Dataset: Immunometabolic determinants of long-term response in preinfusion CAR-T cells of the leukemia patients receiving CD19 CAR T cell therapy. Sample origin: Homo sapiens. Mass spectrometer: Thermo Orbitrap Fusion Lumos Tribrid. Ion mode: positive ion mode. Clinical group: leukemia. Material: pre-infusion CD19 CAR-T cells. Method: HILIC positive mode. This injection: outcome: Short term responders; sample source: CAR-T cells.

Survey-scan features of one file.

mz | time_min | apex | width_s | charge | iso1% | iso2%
113.1072 | 2.76 | 7.6e5 | 8 | - | - | -
178.1227 | 2.77 | 2.5e5 | 78 | - | - | -
304.1757 | 2.77 | 1.0e5 | 25 | - | - | -
362.2172 | 2.77 | 8.7e4 | 3 | - | - | -
123.0804 | 2.78 | 9.9e5 | 29 | - | - | -
138.0913 | 2.78 | 8.7e5 | 26 | - | - | -
374.2222 | 2.78 | 3.7e5 | 9 | - | - | -
178.2851 | 2.78 | 3.2e5 | 3 | - | - | -
180.1019 | 2.78 | 1.9e5 | 7 | - | - | -
372.1705 | 2.78 | 1.8e5 | 14 | - | - | -
253.1184 | 2.78 | 1.3e5 | 22 | - | - | -
358.2071 | 2.78 | 1.3e5 | 8 | - | - | -
412.3422 | 2.78 | 1.1e5 | 25 | - | - | -
159.1572 | 2.78 | 1.1e5 | 17 | - | - | -
311.1856 | 2.78 | 9.9e4 | 34 | - | - | -
258.1699 | 2.78 | 9.0e4 | 8 | - | - | -
137.0591 | 2.78 | 8.5e4 | 20 | - | - | -
115.0865 | 2.79 | 1.1e6 | 9 | 1 | 8 | -
330.1963 | 2.79 | 4.8e5 | 3 | - | - | -
274.2741 | 2.79 | 4.7e5 | 26 | - | - | -
443.2325 | 2.79 | 4.1e5 | 3 | - | - | -
178.2825 | 2.79 | 2.4e5 | 5 | - | - | -
358.2015 | 2.79 | 2.4e5 | 9 | - | - | -
152.1070 | 2.79 | 2.0e5 | 35 | - | - | -
202.2053 | 2.79 | 1.9e5 | 4 | - | - | -
369.3837 | 2.79 | 1.8e5 | 8 | - | - | -
99.0440 | 2.79 | 1.8e5 | 6 | - | - | -
186.2119 | 2.79 | 1.3e5 | 4 | - | - | -
265.1435 | 2.79 | 1.1e5 | 60 | - | - | -
71.0603 | 2.79 | 1.1e5 | 104 | - | - | -
204.2230 | 2.79 | 1.0e5 | 3 | - | - | -
121.0841 | 2.79 | 9.5e4 | 69 | - | - | -
165.1021 | 2.79 | 9.1e4 | 6 | - | - | -
376.2328 | 2.79 | 9.0e4 | 18 | - | - | -
114.1106 | 2.79 | 8.9e4 | 8 | - | - | -
93.0698 | 2.79 | 8.6e4 | 7 | - | - | -
99.0552 | 2.80 | 1.1e6 | 3 | - | - | -
140.0818 | 2.80 | 5.2e5 | 3 | - | - | -
126.1025 | 2.80 | 2.8e5 | 3 | - | - | -
577.5189 | 2.80 | 1.1e5 | 29 | - | - | -
82.0651 | 2.80 | 9.2e4 | 6 | - | - | -
180.9816 | 2.80 | 8.8e4 | 8 | - | - | -
141.0785 | 2.81 | 1.8e5 | 72 | - | - | -
329.0052 | 2.81 | 1.0e5 | 33 | - | - | -
141.1022 | 2.81 | 8.7e4 | 20 | - | - | -
766.5735 | 2.82 | 1.0e5 | 8 | - | - | -
168.1382 | 2.82 | 9.2e4 | 46 | - | - | -
347.1347 | 2.83 | 1.1e5 | 8 | - | - | -
272.0949 | 2.83 | 1.0e5 | 13 | - | - | -
88.0756 | 2.85 | 9.8e5 | 75 | - | - | -
330.1964 | 2.85 | 9.0e5 | 2 | - | - | -
443.2324 | 2.85 | 6.2e5 | 2 | - | - | -
470.2588 | 2.85 | 6.2e5 | 2 | - | - | -
312.1556 | 2.85 | 3.6e5 | 75 | - | - | -
170.1287 | 2.85 | 2.7e5 | 17 | - | - | -
202.2275 | 2.85 | 2.7e5 | 8 | - | - | -
172.1079 | 2.85 | 2.7e5 | 4 | - | - | -
342.1954 | 2.85 | 2.6e5 | 8 | - | - | -
410.3742 | 2.85 | 2.4e5 | 2 | - | - | -
115.0753 | 2.85 | 2.2e5 | 85 | - | - | -
153.1386 | 2.85 | 2.0e5 | 3 | - | - | -
432.2798 | 2.85 | 1.7e5 | 3 | - | - | -
388.2536 | 2.85 | 1.5e5 | 16 | - | - | -
401.2626 | 2.85 | 1.5e5 | 4 | - | - | -
209.2011 | 2.85 | 1.4e5 | 11 | - | - | -
482.4049 | 2.85 | 1.4e5 | 25 | - | - | -
186.2312 | 2.85 | 1.3e5 | 3 | - | - | -
526.4310 | 2.85 | 1.3e5 | 7 | - | - | -
212.1183 | 2.85 | 1.3e5 | 6 | - | - | -
325.2012 | 2.85 | 1.2e5 | 33 | - | - | -
236.1646 | 2.85 | 1.1e5 | 24 | - | - | -
144.1382 | 2.85 | 1.0e5 | 5 | - | - | -
74.0988 | 2.85 | 1.0e5 | 6 | - | - | -
294.1005 | 2.85 | 1.0e5 | 51 | - | - | -
285.1697 | 2.85 | 9.2e4 | 11 | - | - | -
73.0760 | 2.85 | 9.2e4 | 12 | - | - | -
205.1221 | 2.85 | 8.9e4 | 5 | - | - | -
316.1754 | 2.85 | 8.7e4 | 9 | - | - | -
197.1172 | 2.85 | 8.6e4 | 12 | - | - | -
111.0440 | 2.85 | 8.6e4 | 16 | - | - | -
261.1599 | 2.85 | 8.5e4 | 12 | - | - | -
202.0887 | 2.87 | 1.1e5 | 12 | - | - | -
251.1280 | 2.87 | 1.1e5 | 32 | - | - | -
185.0921 | 2.87 | 1.0e5 | 19 | - | - | -
98.9841 | 2.87 | 8.8e4 | 31 | - | - | -
113.1072 | 2.88 | 7.5e5 | 6 | - | - | -
207.1590 | 2.88 | 8.7e4 | 45 | - | - | -
79.0416 | 2.89 | 8.9e4 | 4 | - | - | -
186.2315 | 2.90 | 9.6e4 | 7 | - | - | -
119.0685 | 2.91 | 1.2e5 | 59 | - | - | -
766.5735 | 2.92 | 9.0e4 | 4 | - | - | -
135.1167 | 2.92 | 8.6e4 | 24 | - | - | -
115.0865 | 2.93 | 1.0e6 | 5 | - | - | -
132.1018 | 2.93 | 4.9e5 | 22 | - | - | -
93.0446 | 2.93 | 4.4e5 | 45 | - | - | -
140.0535 | 2.93 | 4.2e5 | 46 | - | - | -
122.0430 | 2.93 | 3.6e5 | 45 | - | - | -
137.0790 | 2.93 | 2.1e5 | 35 | - | - | -
196.1261 | 2.93 | 1.2e5 | 57 | - | - | -
186.2119 | 2.93 | 1.1e5 | 29 | - | - | -
